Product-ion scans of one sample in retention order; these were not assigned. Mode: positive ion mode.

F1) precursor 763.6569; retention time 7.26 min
184.0738; 999 | 185.0765; 342 | 761.1490; 106 | 125.0001; 42

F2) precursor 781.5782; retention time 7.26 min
781.5769; 999 | 492.3432; 113 | 746.5920; 95 | 369.3515; 79 | 764.5051; 48 | 370.3548; 44 |
508.3729; 35 | 579.5339; 33 | 484.3679; 30 | 398.3850; 27 | 397.3846; 27 | 184.0720; 26 |
507.3628; 25 | 762.5929; 24 | 764.5876; 22 | 483.3606; 19 | 722.5398; 18 | 433.2655; 18 |
708.4599; 17 | 779.1064; 17 | 640.5771; 16 | 764.6196; 15 | 598.5557; 15 | 646.4540; 15 |
576.5117; 12 | 227.1257; 12 | 507.3757; 10 | 230.2487; 10 | 686.5820; 10 | 490.3556; 9 |
721.5701; 8 | 652.3748; 8 | 147.1176; 8 | 708.4353; 7 | 763.6041; 7 | 59.0621; 7

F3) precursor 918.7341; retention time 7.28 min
918.7303; 999 | 883.6974; 891 | 627.4620; 397 | 865.6893; 314 | 589.4785; 268 | 605.4757; 145 |
573.4847; 95 | 759.5767; 62 | 277.2171; 54 | 783.6169; 53 | 801.6240; 46

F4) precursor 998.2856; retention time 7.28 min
998.2859; 999 | 371.1018; 167 | 355.0697; 160 | 445.1195; 128 | 429.0874; 126 | 963.2505; 103 |
503.1046; 68 | 341.0186; 42 | 281.0533; 33 | 519.1444; 29 | 266.9978; 12 | 359.0265; 11 |
741.1869; 10 | 299.0615; 9 | 223.0638; 9 | 297.0804; 9 | 593.1517; 9 | 725.1677; 8 |
651.1409; 7

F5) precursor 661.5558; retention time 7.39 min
661.5519; 999 | 383.3313; 928 | 369.3523; 251 | 293.2120; 104

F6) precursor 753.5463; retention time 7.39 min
370.3541; 999 | 369.3507; 881 | 385.2047; 493 | 367.1918; 159 | 736.5637; 124 | 718.5439; 116 |
349.2010; 85 | 735.5518; 78 | 368.2139; 58 | 331.1896; 48 | 161.1328; 46 | 350.2061; 42

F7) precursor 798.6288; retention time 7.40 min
798.6288; 999 | 184.0733; 126 | 369.3521; 105 | 391.2842; 105 | 397.3846; 45 | 763.5726; 22 |
703.5731; 20 | 781.6044; 17 | 149.0235; 16 | 370.3544; 16 | 185.0751; 14 | 780.6126; 13 |
349.1988; 11 | 745.5880; 10 | 219.1765; 10 | 780.5446; 9 | 796.0690; 9 | 279.1609; 9 |
335.2203; 8 | 657.5726; 7 | 739.5327; 7 | 368.1851; 7 | 685.5411; 7 | 371.3580; 7 |
575.4969; 7 | 317.2138; 6 | 161.1332; 6 | 261.2750; 6 | 790.6519; 6 | 784.5696; 6 |
763.6484; 6 | 618.5788; 5

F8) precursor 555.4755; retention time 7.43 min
370.3547; 999 | 369.3513; 390 | 538.4294; 54

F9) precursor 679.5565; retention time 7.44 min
679.5508; 999 | 369.3506; 333 | 661.5511; 119 | 384.3347; 61 | 383.3309; 47 | 370.3563; 43 |
367.3340; 30 | 311.2198; 29 | 662.5548; 28 | 371.3573; 24 | 385.3455; 19 | 161.1322; 15 |
581.5462; 14 | 215.1793; 13

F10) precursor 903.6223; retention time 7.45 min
799.5087; 999 | 850.6993; 875 | 219.1741; 666 | 743.4536; 348 | 564.3413; 170 | 816.6472; 113 |
742.4387; 110 | 868.7002; 107 | 686.3770; 106 | 581.3394; 93 | 362.1716; 92 | 782.5125; 83 |
249.1865; 77 | 217.1562; 71 | 363.1777; 71 | 580.3247; 64 | 184.0725; 64 | 307.1148; 62 |
868.6337; 60 | 688.3841; 58 | 525.2969; 56 | 815.6341; 55 | 163.1134; 51 | 816.6129; 48 |
718.4006; 47

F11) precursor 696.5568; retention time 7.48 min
369.3517; 999 | 383.3297; 359 | 661.5508; 294 | 581.5391; 275 | 679.5269; 193 | 679.5615; 149 |
367.3342; 142 | 575.4968; 93 | 423.3080; 83 | 311.1909; 83 | 643.5338; 71 | 277.2192; 59 |
326.2375; 53 | 678.5546; 52 | 577.5092; 52 | 370.3575; 51 | 678.5883; 48 | 636.4453; 47 |
161.1334; 44 | 147.1165; 43

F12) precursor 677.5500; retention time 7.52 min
369.3535; 999 | 383.3311; 146 | 309.2087; 110 | 397.3121; 87 | 370.3513; 67 | 161.1328; 52 |
659.5555; 46 | 147.1185; 46 | 215.1788; 46 | 243.2102; 44

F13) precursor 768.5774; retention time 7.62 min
768.5747; 999 | 369.3510; 911 | 719.5591; 101 | 733.5379; 94 | 383.3663; 86

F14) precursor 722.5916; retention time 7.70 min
369.3488; 999 | 669.5574; 328 | 687.5648; 291 | 370.3550; 283 | 575.5020; 232 | 59.0623; 226 |
367.3351; 187 | 371.3573; 121 | 449.3255; 78 | 301.2141; 74 | 425.3277; 59 | 353.2329; 55 |
705.5684; 53 | 720.2328; 51 | 663.4479; 41 | 581.5383; 40

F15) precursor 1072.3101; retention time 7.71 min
1072.2985; 999 | 371.0989; 149 | 355.0690; 112 | 445.1177; 107 | 429.0884; 78 | 1037.2754; 49 |
503.1047; 43 | 664.4578; 38 | 341.0167; 36 | 184.0722; 29 | 281.0526; 26 | 519.1457; 25 |
1021.2298; 22 | 299.0621; 20 | 415.0338; 19 | 663.4526; 18 | 665.4637; 14 | 682.4874; 13 |
1037.2456; 12 | 680.4709; 11 | 815.2068; 11 | 577.1210; 8 | 221.0849; 8 | 665.4406; 8 |
663.4258; 8 | 608.3950; 8 | 359.0266; 7 | 725.1727; 7 | 553.3180; 7 | 681.5042; 6 |
662.3357; 6 | 609.3885; 6

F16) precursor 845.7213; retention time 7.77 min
787.6668; 999 | 184.0738; 207 | 828.6924; 57 | 787.5939; 54 | 666.6371; 52

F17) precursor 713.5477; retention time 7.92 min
370.3549; 999 | 369.3521; 781 | 345.2094; 451 | 411.3636; 270 | 327.2022; 157 | 696.5612; 154 |
368.3385; 117 | 678.5480; 96 | 367.3380; 77 | 695.5729; 64 | 309.2025; 58 | 440.3424; 56 |
161.1326; 55 | 660.5453; 47 | 310.2113; 45 | 552.5040; 44 | 397.3782; 43

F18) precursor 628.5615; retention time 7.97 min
628.5601; 999 | 88.1136; 378 | 369.3548; 222 | 313.2837; 98 | 229.1966; 63 | 88.0812; 61 |
355.0671; 52 | 149.1304; 34 | 445.1160; 20 | 355.0783; 17

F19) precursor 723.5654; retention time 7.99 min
370.3563; 999 | 369.3525; 785 | 670.5635; 228 | 688.5740; 160 | 538.4331; 51 | 301.2160; 42

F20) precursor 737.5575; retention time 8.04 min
370.3557; 999 | 369.3524; 775 | 720.5634; 349 | 351.2168; 181 | 352.2209; 145 | 702.5505; 132 |
333.2058; 92 | 369.2099; 76 | 334.2087; 56 | 315.1967; 50 | 316.2012; 41 | 604.5405; 41

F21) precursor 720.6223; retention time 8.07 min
369.3526; 999 | 685.5548; 354 | 317.2118; 248 | 703.5615; 87

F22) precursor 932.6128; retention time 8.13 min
879.7436; 999 | 932.6177; 537 | 219.1743; 289 | 897.7417; 217 | 876.5474; 197 | 255.1383; 174 |
311.2018; 113 | 820.4850; 107 | 595.4675; 87 | 915.7155; 61 | 199.0736; 50 | 897.7004; 49 |
369.3506; 48

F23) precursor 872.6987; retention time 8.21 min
872.6998; 999 | 650.6368; 122 | 814.6826; 85 | 627.4667; 85 | 300.2923; 62 | 855.7165; 58 |
650.6896; 41 | 577.4998; 38 | 575.5161; 37 | 855.6071; 35 | 668.6671; 31 | 599.4222; 29 |
573.4208; 29 | 369.3448; 23 | 812.5817; 23 | 545.4551; 19 | 855.6245; 12 | 814.6167; 11 |
184.0719; 11 | 589.4743; 10 | 577.5286; 10 | 575.4276; 10 | 100.1129; 8 | 325.2799; 7 |
293.2363; 7

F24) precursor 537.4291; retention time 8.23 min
369.3533; 999 | 477.3140; 95 | 504.1100; 92 | 282.0525; 82 | 371.3649; 63 | 81.0705; 58 |
215.1772; 56 | 282.2812; 55

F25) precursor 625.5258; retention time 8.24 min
625.5270; 999 | 59.0642; 195 | 608.2220; 107 | 257.1159; 23 | 222.0807; 22 | 221.0891; 21

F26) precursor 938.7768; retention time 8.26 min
391.2846; 999 | 548.5015; 627 | 475.4144; 338 | 419.3524; 156 | 149.0237; 114 | 531.4833; 66 |
279.1592; 48

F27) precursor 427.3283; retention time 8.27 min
427.3288; 999 | 418.3264; 290 | 222.0213; 179 | 162.9472; 132 | 240.0271; 120 | 264.2648; 114 |
185.1155; 81 | 185.1270; 53 | 295.2056; 27

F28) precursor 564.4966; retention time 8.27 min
165.0546; 999 | 564.4917; 946 | 435.3478; 904 | 491.4068; 871 | 221.1181; 319 | 547.4602; 289 |
123.0438; 259 | 183.0644; 151 | 463.4178; 101 | 547.5490; 82

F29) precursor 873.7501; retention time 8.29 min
815.6977; 999 | 873.7379; 175 | 184.0736; 155

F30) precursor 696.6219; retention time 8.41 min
369.3516; 999 | 367.3353; 253 | 679.5622; 182 | 661.5550; 172 | 385.3487; 111 | 277.2181; 81 |
295.2254; 76 | 293.2078; 68 | 632.6298; 59 | 161.1310; 40

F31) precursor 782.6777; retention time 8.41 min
369.3517; 999 | 184.0734; 508 | 509.3859; 198 | 397.3844; 154 | 370.3521; 144 | 467.3815; 137 |
383.3499; 108 | 764.6827; 107 | 102.1279; 95 | 747.6494; 91 | 399.3937; 88 | 705.5692; 88 |
383.3858; 81 | 747.5925; 76 | 485.3866; 73 | 88.1139; 73 | 371.3584; 69 | 747.6147; 68 |
301.2078; 67 | 351.1864; 62 | 481.3647; 55 | 593.5244; 54 | 551.5086; 52 | 337.2358; 51 |
519.4573; 50 | 765.5709; 46 | 723.4648; 45 | 722.5692; 45 | 715.5516; 44 | 375.3071; 43 |
333.2112; 40

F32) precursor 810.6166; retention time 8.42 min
810.6061; 999 | 369.3517; 174 | 184.0739; 57 | 195.1371; 34 | 793.5935; 25 | 728.5634; 20 |
557.4185; 14 | 775.6269; 14 | 135.1152; 13 | 669.6143; 12 | 193.0853; 12 | 621.4925; 12 |
605.5536; 11 | 237.1897; 11 | 207.1360; 10 | 175.1497; 10 | 793.6888; 10 | 177.1273; 10 |
235.1319; 9 | 425.2477; 9 | 775.6583; 9 | 229.1913; 8 | 603.5187; 7

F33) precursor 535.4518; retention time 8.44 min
535.4493; 999 | 369.3491; 190 | 518.4197; 44 | 432.9545; 29 | 147.1180; 28 | 393.3490; 27 |
533.7275; 25 | 517.4240; 25 | 517.5123; 19 | 179.1797; 18 | 265.2714; 18 | 247.1745; 17 |
149.0637; 17 | 367.3372; 16 | 205.1343; 16 | 287.2704; 14 | 517.5460; 13 | 201.1705; 12 |
419.2333; 11 | 95.0826; 11 | 163.1508; 11 | 366.3094; 11 | 145.0070; 10 | 287.2908; 9 |
273.1870; 9 | 195.1203; 8

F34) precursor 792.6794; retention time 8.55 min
792.6768; 999 | 493.3893; 333 | 603.5308; 174 | 88.1136; 116 | 519.4026; 65 | 491.3748; 38 |
495.4045; 36 | 577.5231; 29 | 775.6382; 23

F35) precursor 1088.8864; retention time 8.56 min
698.6067; 999 | 369.3521; 923 | 663.5695; 230 | 1088.8832; 197 | 295.2261; 156

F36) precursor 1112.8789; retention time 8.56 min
369.3530; 999 | 722.6094; 861 | 1095.7128; 486 | 1112.8882; 405 | 687.5702; 275 | 319.2276; 149 |
705.5737; 84 | 301.2180; 57 | 669.5587; 45 | 721.5977; 44 | 607.4169; 42

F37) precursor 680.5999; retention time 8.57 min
680.5922; 999 | 369.3511; 690 | 663.4527; 562 | 663.5728; 334 | 607.3901; 186 | 295.2263; 160 |
551.3260; 112 | 495.2614; 109 | 277.2164; 53 | 662.5847; 49 | 161.1323; 36 | 439.1940; 34

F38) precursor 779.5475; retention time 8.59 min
779.5453; 999 | 351.1846; 426 | 744.6334; 174 | 369.3518; 143 | 369.1909; 130 | 719.5645; 116 |
762.6425; 111 | 59.0625; 107 | 333.1715; 97 | 370.3551; 86 | 478.3643; 64 | 761.6111; 63 |
719.5258; 61 | 506.3908; 60 | 492.3333; 56 | 684.5494; 53 | 606.5497; 50 | 744.5555; 42 |
411.2009; 31 | 684.5102; 30 | 480.3800; 28 | 702.5485; 27 | 221.0492; 25 | 580.5132; 25 |
505.4072; 23 | 777.0444; 21 | 777.1348; 21 | 430.0811; 21 | 762.6203; 21 | 397.3934; 20 |
253.0379; 20 | 367.3445; 19 | 477.3415; 19 | 74.0971; 18

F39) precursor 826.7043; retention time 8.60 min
808.7018; 999 | 826.7036; 807 | 646.6511; 370 | 264.2681; 182 | 628.6398; 123 | 766.5684; 57 |
808.5798; 51 | 791.6630; 48 | 630.6871; 41

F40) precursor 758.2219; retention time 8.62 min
758.2206; 999 | 503.1069; 124 | 281.0512; 121 | 429.0882; 87 | 341.0185; 60 | 355.0701; 52 |
415.0369; 50 | 299.0621; 31 | 221.0845; 31 | 184.0732; 17 | 359.0298; 12 | 147.0660; 10 |
326.9664; 9 | 369.3528; 9 | 207.0320; 8 | 295.1035; 8 | 149.0455; 7 | 741.1916; 6 |
225.0426; 5 | 755.7802; 5 | 266.9986; 5

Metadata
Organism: Rattus norvegicus
Feeding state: Fed
Time: 52 weeks of diet
Method: reversed phase LC-QTOF
Material: plasma
Treatment: ad libitum feeding
Genotype: low capacity runner
Title: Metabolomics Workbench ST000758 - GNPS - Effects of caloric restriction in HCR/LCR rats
